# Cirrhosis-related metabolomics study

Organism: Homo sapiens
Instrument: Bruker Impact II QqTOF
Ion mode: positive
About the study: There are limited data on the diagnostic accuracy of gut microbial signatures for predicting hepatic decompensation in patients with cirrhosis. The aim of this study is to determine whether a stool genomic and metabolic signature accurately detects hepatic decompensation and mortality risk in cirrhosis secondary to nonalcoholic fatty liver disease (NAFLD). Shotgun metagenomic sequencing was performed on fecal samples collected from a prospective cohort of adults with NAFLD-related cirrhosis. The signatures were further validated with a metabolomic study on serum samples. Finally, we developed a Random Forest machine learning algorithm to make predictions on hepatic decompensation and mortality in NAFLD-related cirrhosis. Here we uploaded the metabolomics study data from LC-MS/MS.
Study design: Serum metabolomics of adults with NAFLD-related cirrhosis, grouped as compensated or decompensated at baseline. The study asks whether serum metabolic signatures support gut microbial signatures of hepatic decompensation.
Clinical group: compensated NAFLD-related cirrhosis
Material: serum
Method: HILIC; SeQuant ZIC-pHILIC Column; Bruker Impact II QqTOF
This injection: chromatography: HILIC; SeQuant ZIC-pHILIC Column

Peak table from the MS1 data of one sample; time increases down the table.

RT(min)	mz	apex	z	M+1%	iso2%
17.31	911.512	1.4e3	-	-	-
17.31	997.695	8.4e2	-	-	-
17.31	839.014	7.8e2	-	-	-
17.31	228.983	6.9e2	-	-	-
17.31	916.018	6.4e2	-	-	-
17.31	624.497	5.9e2	-	-	-
17.36	755.011	2.3e3	-	-	-
17.36	888.343	9.0e2	-	-	-
17.36	861.010	7.6e2	-	-	-
17.36	244.953	6.1e2	-	-	-
17.36	447.020	6.1e2	-	-	-
17.36	83.047	5.7e2	-	-	-
17.41	952.365	2.1e3	-	-	-
17.41	893.018	2.0e3	-	-	-
17.41	205.005	1.6e3	-	-	-
17.41	829.507	1.5e3	-	-	-
17.41	870.508	1.4e3	-	-	-
17.41	970.349	1.1e3	-	-	-
17.41	811.012	9.1e2	-	-	-
17.41	943.353	8.9e2	-	-	-
17.41	163.033	8.8e2	-	-	-
17.41	146.018	7.6e2	-	-	-
17.41	893.681	6.7e2	-	-	-
17.46	952.010	2.3e3	1	59	-
17.46	837.014	2.3e3	-	-	-
17.46	714.013	1.9e3	-	-	-
17.46	947.685	1.9e3	-	-	-
17.46	865.683	1.6e3	-	-	-
17.46	721.518	1.4e3	-	-	-
17.46	838.352	1.4e3	-	-	-
17.46	843.356	1.3e3	-	-	-
17.46	925.697	1.1e3	-	-	-
17.46	993.507	9.7e2	2	165	-
17.46	948.357	8.1e2	-	-	-
17.46	998.015	6.9e2	-	-	-
17.46	556.512	6.5e2	-	-	-
17.46	201.012	6.0e2	-	-	-
17.46	597.189	5.5e2	-	-	-
17.51	897.692	2.3e3	-	-	-
17.51	952.508	1.3e3	-	-	-
17.51	831.000	1.2e3	-	-	-
17.51	269.122	1.1e3	-	-	-
17.51	838.682	8.1e2	-	-	-
17.51	866.355	7.1e2	-	-	-
17.51	269.210	6.4e2	-	-	-
17.51	861.347	5.9e2	-	-	-
17.51	611.026	5.4e2	-	-	-
17.51	761.220	5.2e2	-	-	-
17.51	843.225	4.5e2	-	-	-
17.56	920.354	1.7e3	3	92	-
17.56	898.025	1.7e3	-	-	-
17.56	893.351	1.6e3	-	-	-
17.56	975.025	1.5e3	-	-	-
17.56	1002.358	1.3e3	3	91	-
17.56	948.020	1.2e3	-	-	-
17.56	815.687	1.1e3	3	110	-
17.56	898.360	1.1e3	-	-	-
17.56	529.025	6.8e2	-	-	-
17.56	916.005	6.0e2	-	-	-
17.56	811.346	5.4e2	-	-	-
17.56	998.353	5.3e2	-	-	-
17.56	119.008	5.3e2	-	-	-
17.61	104.980	2.1e3	-	-	-
17.61	556.010	2.1e3	-	-	-
17.61	268.972	1.8e3	-	-	-
17.61	952.694	1.8e3	-	-	-
17.61	870.357	1.7e3	3	83	-
17.61	925.361	1.6e3	-	-	-
17.61	979.696	1.5e3	3	118	-
17.61	843.356	1.3e3	-	-	-
17.61	975.360	1.2e3	-	-	-
17.61	921.027	1.1e3	-	-	-
17.61	165.013	1.1e3	-	-	-
17.61	975.691	1.0e3	-	-	-
17.61	515.177	9.4e2	-	-	-
17.61	543.987	7.5e2	-	-	-
17.61	788.353	6.4e2	-	-	-
17.66	878.019	2.2e3	-	-	-
17.66	584.997	1.4e3	-	-	-
17.66	844.524	1.4e3	-	-	-
17.66	283.015	9.8e2	-	-	-
17.66	632.007	9.8e2	-	-	-
17.66	783.680	5.2e2	-	-	-
17.71	915.673	9.7e2	-	-	-
17.71	104.937	5.1e2	-	-	-
17.71	82.026	4.6e2	-	-	-
17.76	419.993	2.4e3	-	-	-
17.76	952.519	1.5e3	-	-	-
17.76	667.002	1.3e3	-	-	-
17.76	915.686	1.1e3	-	-	-
17.76	889.014	6.2e2	-	-	-
17.76	707.988	6.1e2	-	-	-
17.76	337.989	4.4e2	-	-	-
17.81	993.516	1.1e3	-	-	-
17.81	256.987	9.1e2	-	-	-
17.81	945.005	8.8e2	-	-	-
17.81	943.014	8.6e2	-	-	-
17.81	404.976	8.3e2	-	-	-
17.86	706.996	6.1e2	-	-	-
17.90	788.999	9.4e2	-	-	-
17.90	128.954	5.6e2	-	-	-
17.90	164.930	4.6e2	-	-	-
17.95	720.998	2.3e3	-	-	-
17.95	728.002	2.1e3	-	-	-
17.95	646.001	2.0e3	-	-	-
17.95	810.004	1.8e3	-	-	-
17.95	638.999	1.8e3	-	-	-
17.95	687.001	1.7e3	-	-	-
17.95	769.505	9.5e2	-	-	-
17.95	605.001	9.4e2	-	-	-
18.00	926.984	2.1e3	-	-	-
18.00	735.990	1.5e3	-	-	-
18.00	769.983	1.3e3	-	-	-
18.00	803.986	1.2e3	-	-	-
18.00	631.981	8.9e2	-	-	-
18.05	940.998	1.7e3	-	-	-
18.05	736.973	1.0e3	-	-	-
18.10	860.954	2.2e3	-	-	-
18.10	874.965	2.1e3	1	36	-
18.10	106.951	1.6e3	-	-	-
18.10	942.963	1.2e3	-	-	-
18.10	748.960	1.1e3	-	-	-
18.10	698.946	7.4e2	-	-	-
18.10	752.949	6.5e2	-	-	-
18.10	272.956	6.4e2	-	-	-
18.15	188.953	2.3e3	-	-	-
18.15	352.960	1.9e3	-	-	-
18.15	584.954	1.3e3	-	-	-
18.15	666.962	1.3e3	-	-	-
18.15	846.936	9.7e2	-	-	-
18.15	890.938	9.1e2	-	-	-
18.15	830.959	9.1e2	-	-	-
18.15	697.946	9.0e2	-	-	-
18.20	726.938	2.2e3	-	-	-
18.20	794.926	1.7e3	-	-	-
18.20	682.936	1.4e3	-	-	-
18.20	764.931	1.2e3	-	-	-
18.20	616.940	1.0e3	-	-	-
18.20	876.927	8.4e2	-	-	-
18.20	780.911	8.2e2	-	-	-
18.24	368.935	1.6e3	-	-	-
18.24	502.950	1.5e3	-	-	-
18.24	420.948	9.3e2	-	-	-
18.24	862.910	9.2e2	-	-	-
18.24	288.930	8.6e2	-	-	-
18.24	256.941	7.7e2	-	-	-
18.24	662.906	5.1e2	-	-	-
18.24	892.901	5.0e2	-	-	-
18.29	578.907	1.9e3	-	-	-
18.29	712.924	1.9e3	-	-	-
18.29	518.924	1.9e3	-	-	-
18.29	660.903	1.6e3	-	-	-
18.29	600.929	1.5e3	-	-	-
18.29	728.892	1.5e3	-	-	-
18.29	550.914	1.4e3	-	-	-
18.29	742.916	1.0e3	-	-	-
18.29	468.910	9.4e2	-	-	-
18.29	580.903	8.6e2	-	-	-
18.29	140.936	5.3e2	-	-	-
18.34	534.898	1.9e3	-	-	-
18.34	646.891	1.6e3	-	-	-
18.34	496.901	1.4e3	-	-	-
18.34	616.900	1.3e3	-	-	-
18.34	482.923	1.2e3	-	-	-
18.34	436.920	1.1e3	-	-	-
18.34	452.898	1.1e3	-	-	-
18.34	632.873	9.5e2	-	-	-
18.34	714.883	9.1e2	-	-	-
18.34	272.914	7.5e2	-	-	-
18.34	602.885	6.1e2	-	-	-
18.34	826.874	5.3e2	-	-	-
18.39	318.918	1.5e3	-	-	-
18.39	384.908	1.3e3	-	-	-
18.39	482.885	1.3e3	-	-	-
18.39	332.893	1.2e3	-	-	-
18.39	550.873	1.2e3	-	-	-
18.39	236.915	9.1e2	-	-	-
18.39	304.903	8.5e2	-	-	-
18.39	416.897	7.8e2	-	-	-
18.39	566.888	7.1e2	-	-	-
18.39	648.888	5.7e2	-	-	-
18.44	204.927	1.8e3	-	-	-
18.44	414.898	1.1e3	-	-	-
18.44	288.888	7.9e2	-	-	-
18.48	318.878	8.8e2	-	-	-
18.48	580.862	6.3e2	-	-	-
18.48	498.897	6.1e2	-	-	-
18.50	400.882	7.5e2	-	-	-
18.50	175.119	5.4e2	-	-	-
18.51	220.901	1.2e3	-	-	-
18.51	317.924	5.6e2	-	-	-
18.51	566.847	5.6e2	-	-	-
18.51	520.881	5.2e2	-	-	-
18.52	332.895	8.5e2	-	-	-
18.53	156.042	2.3e3	-	-	-
18.53	124.923	1.5e3	-	-	-
18.55	550.869	5.7e2	-	-	-
18.57	468.871	6.7e2	-	-	-
18.60	311.200	5.3e2	-	-	-
18.63	246.206	8.5e2	-	-	-
